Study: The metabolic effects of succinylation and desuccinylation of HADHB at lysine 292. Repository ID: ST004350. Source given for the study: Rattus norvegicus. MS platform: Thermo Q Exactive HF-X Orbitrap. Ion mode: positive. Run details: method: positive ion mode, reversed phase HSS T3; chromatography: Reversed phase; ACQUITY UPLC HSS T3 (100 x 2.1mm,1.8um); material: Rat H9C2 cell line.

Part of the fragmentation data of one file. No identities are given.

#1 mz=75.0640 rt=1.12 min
Vs (>50%): 74.060
M (5-20%): 75.064
W (<5%): 75.044,74.097

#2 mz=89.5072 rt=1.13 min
Vs (>50%): 72.045
M (5-20%): 72.081,77.999
W (<5%): 87.005,73.048

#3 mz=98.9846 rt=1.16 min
Vs (>50%): 98.984
W (<5%): 77.999,87.005,88.005,80.974,81.071

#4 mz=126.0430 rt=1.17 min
Vs (>50%): 97.045
S (20-50%): 98.049
M (5-20%): 126.044
W (<5%): 95.050,77.039

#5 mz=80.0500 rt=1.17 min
Vs (>50%): 80.050
W (<5%): 53.039,63.998

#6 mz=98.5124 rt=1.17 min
Vs (>50%): 77.999,87.005
S (20-50%): 88.005
M (5-20%): 80.974,81.071,72.938

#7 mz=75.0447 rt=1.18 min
Vs (>50%): 75.045
M (5-20%): 56.050

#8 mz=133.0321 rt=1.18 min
Vs (>50%): 86.097
M (5-20%): 87.100,69.070

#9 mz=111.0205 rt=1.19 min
Vs (>50%): 88.005
S (20-50%): 77.999,78.999
M (5-20%): 87.005,89.002,97.010,69.070
W (<5%): 70.959,79.997,55.055

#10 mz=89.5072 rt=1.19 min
Vs (>50%): 72.045
M (5-20%): 72.081,87.005,77.999
W (<5%): 72.938,73.048

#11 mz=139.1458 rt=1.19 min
Vs (>50%): 139.146
S (20-50%): 72.982
M (5-20%): 70.036,76.878

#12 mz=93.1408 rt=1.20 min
Vs (>50%): 75.108,71.074
S (20-50%): 76.065,57.058

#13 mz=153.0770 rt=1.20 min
Vs (>50%): 97.045,125.040
M (5-20%): 107.071
W (<5%): 56.050,136.050,126.042,98.049

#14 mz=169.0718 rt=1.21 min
Vs (>50%): 153.035,125.040
M (5-20%): 97.046
W (<5%): 74.024

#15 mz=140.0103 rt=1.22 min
Vs (>50%): 93.140
M (5-20%): 94.144
W (<5%): 94.137

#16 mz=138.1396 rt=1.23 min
Vs (>50%): 93.127,93.130
M (5-20%): 75.108,92.128,57.057,69.034,93.071,84.938

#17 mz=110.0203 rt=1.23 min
Vs (>50%): 77.999,87.005,88.005
M (5-20%): 79.000,67.055,97.010
W (<5%): 69.070,81.070,72.938,82.066

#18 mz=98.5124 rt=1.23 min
Vs (>50%): 77.999,87.005
S (20-50%): 80.974,88.005,81.070

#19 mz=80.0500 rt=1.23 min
Vs (>50%): 80.050
W (<5%): 53.039

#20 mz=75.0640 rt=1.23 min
Vs (>50%): 74.060
M (5-20%): 75.064
W (<5%): 75.045

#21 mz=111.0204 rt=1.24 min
Vs (>50%): 88.005
S (20-50%): 79.000
M (5-20%): 77.999,87.005,89.002,97.010,69.070
W (<5%): 79.997,55.055

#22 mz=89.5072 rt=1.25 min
Vs (>50%): 72.045
M (5-20%): 72.081,77.999,87.004
W (<5%): 73.048,72.938,56.966

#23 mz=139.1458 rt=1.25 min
Vs (>50%): 139.146
S (20-50%): 133.926,50.994,72.981

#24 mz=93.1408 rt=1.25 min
Vs (>50%): 71.074
S (20-50%): 75.108,57.058,72.081

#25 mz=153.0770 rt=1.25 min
Vs (>50%): 97.046,125.040
M (5-20%): 107.072,56.050,136.051
W (<5%): 126.043,98.049,64.030,102.055

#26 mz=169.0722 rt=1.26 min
Vs (>50%): 153.034,125.040
M (5-20%): 97.045,74.024
W (<5%): 56.050,128.951,78.046,102.055,152.045

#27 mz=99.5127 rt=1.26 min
Vs (>50%): 88.005
S (20-50%): 80.974,78.999,81.070

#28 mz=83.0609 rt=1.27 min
Vs (>50%): 83.061,56.050,55.055
S (20-50%): 71.029
M (5-20%): 62.025

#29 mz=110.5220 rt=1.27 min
Vs (>50%): 88.005,77.999,87.005
S (20-50%): 78.999
M (5-20%): 97.010
W (<5%): 69.070,72.938,98.962

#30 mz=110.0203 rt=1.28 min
Vs (>50%): 77.999,87.005,88.005
M (5-20%): 79.000
W (<5%): 97.010,67.055,68.994

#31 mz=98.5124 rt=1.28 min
Vs (>50%): 77.999,87.005
S (20-50%): 88.004
M (5-20%): 80.974,81.070

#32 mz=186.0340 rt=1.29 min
Vs (>50%): 163.017
S (20-50%): 181.028
M (5-20%): 121.008,145.008,126.973,140.952,144.938
W (<5%): 85.946,139.018,159.071

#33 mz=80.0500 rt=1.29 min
Vs (>50%): 80.050
W (<5%): 53.039

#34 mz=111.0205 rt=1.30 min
Vs (>50%): 88.005
S (20-50%): 79.000,77.999
M (5-20%): 87.005,89.002,97.010
W (<5%): 79.997,69.070,70.959

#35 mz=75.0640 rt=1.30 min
Vs (>50%): 74.060
M (5-20%): 75.064
W (<5%): 74.097

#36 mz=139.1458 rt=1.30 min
Vs (>50%): 93.141
W (<5%): 94.144,139.146

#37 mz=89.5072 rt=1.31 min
Vs (>50%): 72.045
S (20-50%): 72.081
M (5-20%): 77.999,87.005
W (<5%): 72.938,73.048,56.966

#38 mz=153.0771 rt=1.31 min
Vs (>50%): 125.040,97.046
W (<5%): 107.072,70.958,126.043,56.050,111.968,98.049,136.050,135.031

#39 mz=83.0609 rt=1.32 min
Vs (>50%): 56.050,83.060
S (20-50%): 55.055,71.029
M (5-20%): 62.025

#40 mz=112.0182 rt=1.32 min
Vs (>50%): 89.003,88.005
S (20-50%): 79.997
M (5-20%): 79.000,70.959,84.082,70.942,98.008,70.029,90.001

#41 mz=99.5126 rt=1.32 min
Vs (>50%): 88.005
S (20-50%): 80.974,77.999,78.999,81.070
M (5-20%): 89.002

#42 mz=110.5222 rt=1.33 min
Vs (>50%): 88.004,77.999,87.004
S (20-50%): 79.000
M (5-20%): 97.009
W (<5%): 69.070,72.938,98.962,55.055

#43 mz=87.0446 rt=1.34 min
Vs (>50%): 69.070,87.045
M (5-20%): 57.058,70.074,58.066
W (<5%): 56.050,69.034,71.073,53.003,67.055

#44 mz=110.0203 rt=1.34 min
Vs (>50%): 78.000,87.005,88.005
M (5-20%): 78.999
W (<5%): 97.010,67.055,72.938,68.994

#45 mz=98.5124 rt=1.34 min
Vs (>50%): 77.999,87.005
S (20-50%): 88.005,80.974

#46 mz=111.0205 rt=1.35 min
Vs (>50%): 88.005
S (20-50%): 78.999,77.999
M (5-20%): 87.005,89.002,97.010
W (<5%): 79.997,69.070,70.959

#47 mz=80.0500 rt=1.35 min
Vs (>50%): 80.050
W (<5%): 53.039,61.029

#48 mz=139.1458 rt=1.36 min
Vs (>50%): 139.146,116.972
S (20-50%): 98.977,99.129
M (5-20%): 72.983

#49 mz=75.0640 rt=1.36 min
Vs (>50%): 74.060
M (5-20%): 75.064
W (<5%): 74.097

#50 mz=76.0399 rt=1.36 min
Vs (>50%): 76.040
S (20-50%): 58.029
M (5-20%): 58.066,58.996,59.037

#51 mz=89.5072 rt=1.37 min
Vs (>50%): 72.045
S (20-50%): 72.081
M (5-20%): 77.999,87.005
W (<5%): 72.938,73.048,56.966

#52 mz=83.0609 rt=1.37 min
Vs (>50%): 83.061,56.050
S (20-50%): 55.055
M (5-20%): 71.030,52.988

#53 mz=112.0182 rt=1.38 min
Vs (>50%): 89.002,88.005
S (20-50%): 79.997,79.000
M (5-20%): 70.959,70.943,98.008,84.082,90.001,97.009

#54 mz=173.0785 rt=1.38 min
Vs (>50%): 131.930,132.958,155.974,149.941
S (20-50%): 111.985,90.904,173.079,150.969
M (5-20%): 70.959,90.948

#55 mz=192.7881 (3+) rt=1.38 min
Vs (>50%): 70.066,132.958,84.082
S (20-50%): 129.102,150.969,169.990,150.084,153.035
M (5-20%): 120.081,151.939

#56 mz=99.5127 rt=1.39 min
Vs (>50%): 88.005
S (20-50%): 80.974,78.999,89.002,78.000,81.070
M (5-20%): 87.005

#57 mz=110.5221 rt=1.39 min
Vs (>50%): 77.999,88.005,87.005
S (20-50%): 79.000
M (5-20%): 97.010
W (<5%): 72.937,68.994

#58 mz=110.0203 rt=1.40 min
Vs (>50%): 77.999,87.005
S (20-50%): 88.005
M (5-20%): 79.000
W (<5%): 72.937,97.010

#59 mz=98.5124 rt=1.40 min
Vs (>50%): 77.999,87.005
S (20-50%): 88.004
M (5-20%): 80.974,72.938,81.070,79.000

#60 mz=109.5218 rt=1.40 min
Vs (>50%): 77.999,87.005
M (5-20%): 77.002,86.007
W (<5%): 67.055,72.938,68.994
